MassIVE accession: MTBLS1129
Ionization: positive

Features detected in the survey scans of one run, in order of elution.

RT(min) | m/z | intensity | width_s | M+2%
6.00 | 460.281 | 1.4e4 | 3 | -
6.00 | 478.514 | 1.3e4 | 2 | -
6.00 | 457.400 | 1.1e4 | 3 | -
6.00 | 455.186 | 9.9e3 | 3 | -
6.00 | 497.196 | 9.9e3 | 3 | -
6.00 | 479.187 | 8.6e3 | 3 | -
6.00 | 524.274 | 6.9e3 | 3 | -
6.01 | 518.289 | 8.9e3 | 3 | -
6.01 | 508.342 | 5.3e3 | 4 | -
6.01 | 298.044 | 3.1e4 | 2 | -
6.01 | 198.940 | 1.5e4 | 1 | -
6.01 | 188.919 | 1.0e4 | 1 | -
6.01 | 318.875 | 6.9e3 | 1 | -
6.01 | 273.956 | 5.6e3 | 2 | -
6.02 | 603.292 | 8.7e3 | 5 | -
6.02 | 319.194 | 6.8e3 | 4 | -
6.02 | 530.289 | 5.5e3 | 2 | -
6.02 | 520.752 | 3.5e4 | 2 | -
6.02 | 271.660 | 3.2e4 | 3 | -
6.02 | 539.315 | 2.9e4 | 2 | -
6.02 | 321.624 | 2.7e4 | 3 | -
6.02 | 558.294 | 2.1e4 | 3 | 9
6.02 | 621.285 | 1.8e4 | 3 | -
6.02 | 520.873 | 1.8e4 | 2 | -
6.02 | 483.247 | 1.7e4 | 3 | -
6.02 | 542.558 | 1.4e4 | 2 | -
6.02 | 628.293 | 1.4e4 | 3 | -
6.02 | 627.296 | 1.3e4 | 3 | -
6.02 | 330.121 | 1.2e4 | 4 | -
6.02 | 551.312 | 1.2e4 | 2 | -
6.02 | 313.635 | 1.1e4 | 3 | -
6.02 | 544.579 | 1.1e4 | 2 | -
6.02 | 643.278 | 6.6e3 | 4 | 60
6.02 | 333.624 | 6.4e3 | 3 | -
6.02 | 582.290 | 5.6e3 | 3 | -
6.03 | 588.315 | 7.4e3 | 3 | -
6.03 | 240.099 | 5.3e3 | 4 | -
6.05 | 436.283 | 3.9e4 | 4 | -
6.09 | 330.336 | 1.0e4 | 3 | -
6.10 | 616.344 | 3.8e4 | 3 | 6
6.10 | 81.521 | 2.1e4 | 124 | -
6.10 | 448.341 | 1.6e4 | 3 | 6
6.10 | 327.649 | 1.3e4 | 4 | -
6.10 | 272.933 | 6.5e3 | 5 | -
6.11 | 466.293 | 3.4e4 | 3 | -
6.11 | 258.623 | 6.8e3 | 4 | -
6.12 | 424.283 | 4.7e4 | 3 | -
6.12 | 235.169 | 1.4e4 | 3 | -
6.12 | 231.621 | 5.3e3 | 3 | -
6.13 | 273.646 | 1.6e4 | 3 | -
6.13 | 504.309 | 6.5e3 | 3 | -
6.14 | 528.308 | 6.3e3 | 3 | -
6.14 | 530.320 | 1.1e4 | 3 | -
6.15 | 246.623 | 4.0e4 | 3 | -
6.15 | 476.274 | 3.1e4 | 3 | -
6.15 | 492.240 | 2.1e4 | 3 | -
6.15 | 449.198 | 1.9e4 | 3 | -
6.15 | 286.310 | 7.3e3 | 3 | -
6.15 | 546.354 | 2.0e4 | 3 | -
6.15 | 304.655 | 7.0e3 | 3 | -
6.16 | 570.354 | 2.6e4 | 3 | 5
6.16 | 279.233 | 1.6e4 | 4 | -
6.16 | 279.092 | 1.1e4 | 45 | -
6.16 | 568.334 | 6.4e3 | 2 | -
6.16 | 292.653 | 5.7e3 | 4 | -
6.16 | 494.289 | 9.2e3 | 3 | -
6.17 | 487.266 | 1.4e4 | 3 | -
6.17 | 280.170 | 8.2e3 | 3 | -
6.17 | 457.204 | 6.4e3 | 4 | -
6.17 | 184.074 | 3.7e4 | 3 | -
6.17 | 309.625 | 2.6e4 | 3 | -
6.17 | 496.745 | 2.5e4 | 2 | -
6.17 | 534.295 | 2.3e4 | 3 | 9
6.17 | 515.314 | 2.0e4 | 2 | -
6.17 | 240.099 | 2.0e4 | 3 | -
6.17 | 603.298 | 1.9e4 | 3 | -
6.17 | 597.281 | 1.8e4 | 3 | 7
6.17 | 268.660 | 1.6e4 | 3 | -
6.17 | 518.555 | 1.5e4 | 2 | -
6.17 | 459.247 | 1.3e4 | 3 | -
6.17 | 301.633 | 9.8e3 | 3 | -
6.17 | 496.859 | 8.8e3 | 2 | -
6.17 | 564.314 | 8.1e3 | 3 | -
6.17 | 295.192 | 6.8e3 | 3 | -
6.17 | 318.623 | 5.2e3 | 3 | -
6.18 | 276.654 | 1.4e4 | 3 | -
6.18 | 336.220 | 1.3e4 | 3 | -
6.20 | 199.188 | 6.2e3 | 116 | -
6.22 | 332.332 | 7.2e3 | 3 | -
6.23 | 90.507 | 1.3e4 | 51 | -
6.23 | 272.936 | 5.8e3 | 9 | -
6.23 | 124.087 | 3.1e4 | 75 | -
6.23 | 478.717 | 9.9e3 | 2 | -
6.23 | 272.933 | 5.6e3 | 5 | -
6.24 | 478.545 | 5.1e4 | 3 | -
6.24 | 398.327 | 5.2e3 | 5 | -
6.24 | 504.307 | 4.3e4 | 3 | -
6.24 | 239.668 | 4.0e4 | 2 | -
6.24 | 303.231 | 1.6e4 | 3 | -
6.25 | 340.657 | 1.7e4 | 3 | -
